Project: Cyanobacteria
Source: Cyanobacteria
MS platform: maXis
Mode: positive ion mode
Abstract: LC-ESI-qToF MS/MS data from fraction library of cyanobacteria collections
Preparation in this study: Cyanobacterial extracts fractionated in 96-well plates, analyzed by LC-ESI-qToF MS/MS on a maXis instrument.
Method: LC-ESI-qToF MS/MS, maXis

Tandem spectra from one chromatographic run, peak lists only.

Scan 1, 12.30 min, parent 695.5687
m/z;rel_int
339.192;100
649.511;25
367.221;21
311.293;17
693.480;14
340.195;14
650.525;11
345.238;11
347.252;11
108.079;9
327.190;9
627.487;8
368.229;8
299.160;7
651.520;7
341.200;7
579.478;6
312.300;6
176.068;6
632.470;6
650.587;6
306.285;6
272.251;6
369.235;6
227.033;5
288.164;5
361.241;5
293.279;5

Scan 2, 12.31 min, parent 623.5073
m/z;rel_int
581.480;100
621.417;68
226.951;54
620.496;52
265.962;51
583.483;51
584.474;48
343.224;47
307.261;44
305.251;37
277.210;36
521.578;36
376.231;33
558.541;32
276.199;32
296.306;31
278.220;30
324.337;30
620.477;30
557.175;29
580.290;29
274.271;28
399.266;28
255.225;27
308.263;27
319.234;27
367.236;27
371.263;27

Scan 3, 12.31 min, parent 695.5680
m/z;rel_int
339.192;100
649.517;44
340.198;37
311.298;33
650.520;32
347.255;29
298.187;24
368.234;21
345.243;18
226.952;17
327.190;15
579.470;13
367.223;13
346.243;12
217.123;12
692.449;12
693.507;12
341.197;12
692.495;11
312.299;11
613.445;10
693.665;9
265.967;9
653.534;9
317.207;8
188.113;8
692.805;8
370.242;8

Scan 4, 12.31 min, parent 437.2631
m/z;rel_int
300.966;100
150.028;56
215.119;56
253.131;55
269.167;54
129.984;52
301.205;52
244.005;50
327.077;48
329.179;46
434.291;46
371.077;45
186.881;44
232.979;44
371.163;40
435.219;40
435.314;39
434.191;36

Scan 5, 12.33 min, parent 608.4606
m/z;rel_int
606.616;100
284.290;74
158.964;58
135.002;56
569.469;49
567.456;45
565.458;44
570.485;44
605.505;43
402.937;38
606.668;38
327.163;37
457.969;36
606.384;36
538.844;35
308.735;35
286.322;33
277.102;33
521.577;32
268.301;31
576.394;31
333.212;31
405.012;31
566.474;31
311.191;29
345.238;29
293.303;28
362.924;28

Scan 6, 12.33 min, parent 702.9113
m/z;rel_int
226.950;100
430.913;45
699.477;44
700.481;36
362.921;24
498.901;23
158.963;16
701.401;15
263.162;15
566.886;15
234.159;12
613.438;11
289.173;10
698.458;8
585.460;7
235.131;7
364.923;7
436.957;6
183.062;6
331.195;6
224.134;6
640.514;6
233.155;6
384.256;6
223.133;6
317.180;6
413.305;6
129.096;6

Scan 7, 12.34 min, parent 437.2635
m/z;rel_int
435.207;100
298.970;68
286.119;64
435.382;64
246.857;63
370.996;57
372.162;54
414.499;54
165.091;53
315.305;52
399.298;52
432.956;52
233.976;51
268.292;51
300.966;49
351.168;49
184.888;48
435.348;48
371.166;32

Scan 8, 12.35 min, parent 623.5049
m/z;rel_int
620.407;100
621.450;86
420.885;67
620.458;63
235.129;57
236.133;54
581.477;53
583.481;51
343.219;50
620.667;46
584.484;41
557.453;40
582.480;39
620.509;39
311.291;38
226.947;36
282.315;35
333.180;31
347.174;31
242.927;30
340.238;29
122.099;29
283.317;29
319.223;29
344.230;29
460.297;29
269.257;28
497.249;27

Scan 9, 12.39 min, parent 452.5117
m/z;rel_int
228.233;100
413.268;59
315.195;46
249.142;41
107.044;40
164.011;40
229.083;38
254.288;37
272.264;37
107.965;36
127.035;35
361.170;35
257.267;34
371.158;34
411.248;34
405.265;34
256.262;31
270.307;31
367.226;31
393.205;31
231.138;30
339.189;29
385.194;24
450.271;20

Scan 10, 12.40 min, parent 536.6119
m/z;rel_int
284.292;100
534.560;60
279.167;41
265.964;41
256.262;41
254.281;32
268.298;30
285.294;30
533.348;28
282.316;25
402.944;23
158.971;22
534.432;21
469.350;20
527.540;20
266.971;19
256.775;18
460.246;17
503.357;17
308.805;17
447.894;17
455.201;17
456.203;16
505.869;16
340.349;16
380.407;16
453.775;16
469.281;16

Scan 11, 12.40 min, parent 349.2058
m/z;rel_int
347.252;100
347.213;89
347.172;86
218.177;68
347.293;46
160.137;45
323.939;43
346.318;40
205.113;35
307.275;33
288.916;32
256.250;31
281.249;29
347.138;28
346.139;27
197.199;25

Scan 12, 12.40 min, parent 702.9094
m/z;rel_int
226.950;100
430.914;50
700.477;47
158.960;43
566.896;40
699.476;33
362.922;29
498.893;27
363.925;15
543.399;13
296.176;11
179.072;10
639.425;10
613.437;9
361.237;9
663.441;9
305.196;9
424.193;9
263.167;8
305.248;8
130.163;8
430.987;8
432.923;8
249.968;8
348.258;8
212.750;8
250.145;8
473.125;7
